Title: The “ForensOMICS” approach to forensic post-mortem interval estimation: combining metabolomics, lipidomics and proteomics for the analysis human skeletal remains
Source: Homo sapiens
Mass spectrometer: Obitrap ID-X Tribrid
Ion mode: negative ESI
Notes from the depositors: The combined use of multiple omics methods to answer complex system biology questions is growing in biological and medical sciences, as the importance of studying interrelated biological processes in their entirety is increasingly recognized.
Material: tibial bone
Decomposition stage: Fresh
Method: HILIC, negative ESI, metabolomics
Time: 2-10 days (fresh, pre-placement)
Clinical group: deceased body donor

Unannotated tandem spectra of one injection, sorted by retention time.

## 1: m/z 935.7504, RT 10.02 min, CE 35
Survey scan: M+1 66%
++++ >50%: [147.813, 158.075, 159.200, 160.903, 210.073, 258.788, 385.724, 521.233, 791.999]

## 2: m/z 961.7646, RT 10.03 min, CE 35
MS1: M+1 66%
++++ >50%: [163.940, 182.778, 227.982, 299.161, 300.006, 499.739, 599.333, 607.630, 714.553]

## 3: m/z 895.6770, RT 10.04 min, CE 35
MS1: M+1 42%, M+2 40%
++++ >50%: [849.574]
++ 4-15%: [103.051, 105.951, 121.879, 127.857, 148.863, 170.017, 215.101, 243.994, 313.888, 437.762, 571.997]

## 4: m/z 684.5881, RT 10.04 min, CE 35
++++ >50%: [506.320]
+++ 15-50%: [505.319, 638.416]
++ 4-15%: [112.985, 293.256, 311.262, 326.357, 602.427]
+ <4%: [188.853, 419.675]

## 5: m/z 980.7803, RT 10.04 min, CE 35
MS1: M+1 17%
++++ >50%: [934.669]
++ 4-15%: [98.896, 129.027, 153.942, 203.875, 281.246, 319.202, 564.762, 639.372, 665.387, 802.571, 834.227]

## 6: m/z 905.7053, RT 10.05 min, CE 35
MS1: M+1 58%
++++ >50%: [727.591]
+++ 15-50%: [107.852, 168.894, 301.720, 331.160, 372.114, 436.231, 642.482, 652.148, 740.062, 815.364]

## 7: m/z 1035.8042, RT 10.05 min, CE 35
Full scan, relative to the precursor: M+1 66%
++++ >50%: [281.246]
+++ 15-50%: [161.905, 245.025, 252.775, 268.787, 316.195, 705.960, 717.752, 730.186, 839.952, 925.863]

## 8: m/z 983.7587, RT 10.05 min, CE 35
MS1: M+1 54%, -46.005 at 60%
++++ >50%: [164.166, 170.818, 188.907, 190.065, 197.047, 203.887, 206.080, 206.866, 263.942, 269.308, 309.111, 389.736, 436.536, 514.545, 650.167, 747.515, 911.231, 922.678]

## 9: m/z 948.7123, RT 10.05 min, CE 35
++++ >50%: [120.839, 146.817, 202.219, 452.745, 461.425, 469.028, 479.155, 829.460]
+++ 15-50%: [97.076, 115.839]

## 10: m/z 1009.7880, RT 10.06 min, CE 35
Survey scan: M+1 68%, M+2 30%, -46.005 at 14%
++++ >50%: [125.913, 162.859, 171.150, 182.034, 186.136, 281.246, 334.382, 369.918, 513.122, 840.402]

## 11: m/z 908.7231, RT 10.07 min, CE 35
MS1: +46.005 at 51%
++++ >50%: [114.972, 126.083, 133.908, 136.031, 203.992, 211.069, 246.008, 259.159, 306.769, 419.035, 855.690, 862.630, 865.401]
+++ 15-50%: [98.052]

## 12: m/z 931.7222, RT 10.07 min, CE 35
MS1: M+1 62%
++++ >50%: [795.560]
+++ 15-50%: [255.232, 281.247, 293.211, 777.550, 867.602]
++ 4-15%: [96.125, 99.139, 111.053, 121.904, 124.159, 141.069, 208.259, 228.098, 253.215, 279.232, 286.844, 298.260, 550.623, 623.711, 647.761]

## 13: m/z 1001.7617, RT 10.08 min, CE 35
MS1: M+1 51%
++++ >50%: [100.994, 147.865, 166.059, 281.247, 510.371]

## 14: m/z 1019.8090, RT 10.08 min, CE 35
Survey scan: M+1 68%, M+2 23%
++++ >50%: [105.929, 110.014, 111.025, 174.168, 243.235, 508.710, 633.963, 669.344, 670.615, 890.775, 978.890]

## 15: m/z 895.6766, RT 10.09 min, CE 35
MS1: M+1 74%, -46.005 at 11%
++++ >50%: [849.576]
+++ 15-50%: [400.914, 489.207, 759.527, 833.547]
++ 4-15%: [101.969, 107.129, 109.953, 115.009, 116.078, 123.134, 126.057, 136.018, 274.694]

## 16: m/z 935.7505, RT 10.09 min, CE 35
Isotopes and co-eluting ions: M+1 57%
++++ >50%: [114.848, 115.005, 125.924, 131.960, 156.191, 211.773, 220.003, 231.070, 250.767, 308.054, 374.065, 378.366, 526.229, 564.441, 650.292, 655.515]

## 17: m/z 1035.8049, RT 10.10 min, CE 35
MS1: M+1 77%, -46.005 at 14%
++++ >50%: [124.071, 137.925, 162.183, 170.212, 239.099, 349.400, 919.211]
+++ 15-50%: [118.061, 121.097]

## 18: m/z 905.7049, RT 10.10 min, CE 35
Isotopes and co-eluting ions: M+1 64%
++++ >50%: [180.090, 240.883, 369.870, 429.430, 432.687, 450.275, 600.061, 769.636]
+++ 15-50%: [109.099, 263.071]

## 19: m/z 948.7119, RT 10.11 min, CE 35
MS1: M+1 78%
++++ >50%: [106.949, 109.934, 114.908, 153.029, 192.054, 201.088, 219.804, 222.777, 266.792, 390.721, 521.522, 532.167, 536.772, 910.511, 918.927]
+++ 15-50%: [95.066]

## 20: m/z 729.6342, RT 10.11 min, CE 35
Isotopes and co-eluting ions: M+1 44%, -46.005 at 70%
++++ >50%: [87.063, 147.093, 197.159, 281.776, 440.952, 639.094, 647.290, 656.542]

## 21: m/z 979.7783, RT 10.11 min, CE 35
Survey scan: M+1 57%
++++ >50%: [933.667]
+++ 15-50%: [801.571]
++ 4-15%: [109.968, 157.038, 281.247, 356.727, 517.163, 525.115, 574.136, 664.545, 851.190, 931.384]
+ <4%: [106.109]

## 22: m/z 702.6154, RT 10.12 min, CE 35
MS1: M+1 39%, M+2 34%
++++ >50%: [211.882, 300.295, 511.084, 702.612]

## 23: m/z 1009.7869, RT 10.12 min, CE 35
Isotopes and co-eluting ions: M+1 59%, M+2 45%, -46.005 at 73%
++++ >50%: [138.994, 158.968, 443.880, 482.064, 618.532, 710.905]
+++ 15-50%: [106.967]

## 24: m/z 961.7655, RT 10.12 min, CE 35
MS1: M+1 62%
++++ >50%: [794.559]
+++ 15-50%: [134.072, 140.971, 173.872, 222.781, 256.103, 303.783, 533.053, 552.505, 594.159, 683.310]

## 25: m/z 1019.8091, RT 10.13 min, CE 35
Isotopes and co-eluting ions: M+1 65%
++++ >50%: [122.897, 185.233, 191.904, 233.992, 258.236, 272.045, 506.755, 647.865, 816.497, 843.419, 1009.878]
+++ 15-50%: [119.067]

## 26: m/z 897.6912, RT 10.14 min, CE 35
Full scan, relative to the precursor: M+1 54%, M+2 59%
++++ >50%: [851.574]
+++ 15-50%: [107.120, 114.955, 114.961, 127.099, 133.959, 142.004, 189.961, 308.377, 666.968]

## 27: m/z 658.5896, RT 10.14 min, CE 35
++++ >50%: [480.295, 612.392]
++ 4-15%: [375.237, 462.285, 480.335]
+ <4%: [97.044, 135.103, 291.228, 292.298, 375.280, 391.231, 414.684, 434.103]

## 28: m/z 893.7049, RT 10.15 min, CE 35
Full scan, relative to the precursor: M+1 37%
++++ >50%: [849.574]
+++ 15-50%: [172.044, 218.011, 282.949, 295.998, 354.438, 369.930, 433.043, 526.526, 891.130]
++ 4-15%: [101.860, 109.849, 112.847, 116.847]

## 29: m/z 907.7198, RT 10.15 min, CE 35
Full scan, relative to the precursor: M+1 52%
++++ >50%: [102.951, 115.850, 115.889, 116.125, 159.146, 330.966, 388.424, 455.011, 567.284]
+++ 15-50%: [98.909]

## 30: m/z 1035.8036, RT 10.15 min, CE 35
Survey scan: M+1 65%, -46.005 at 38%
++++ >50%: [115.154, 117.154, 131.952, 136.033, 149.891, 225.913, 339.183, 435.890, 689.179]
+++ 15-50%: [111.064]
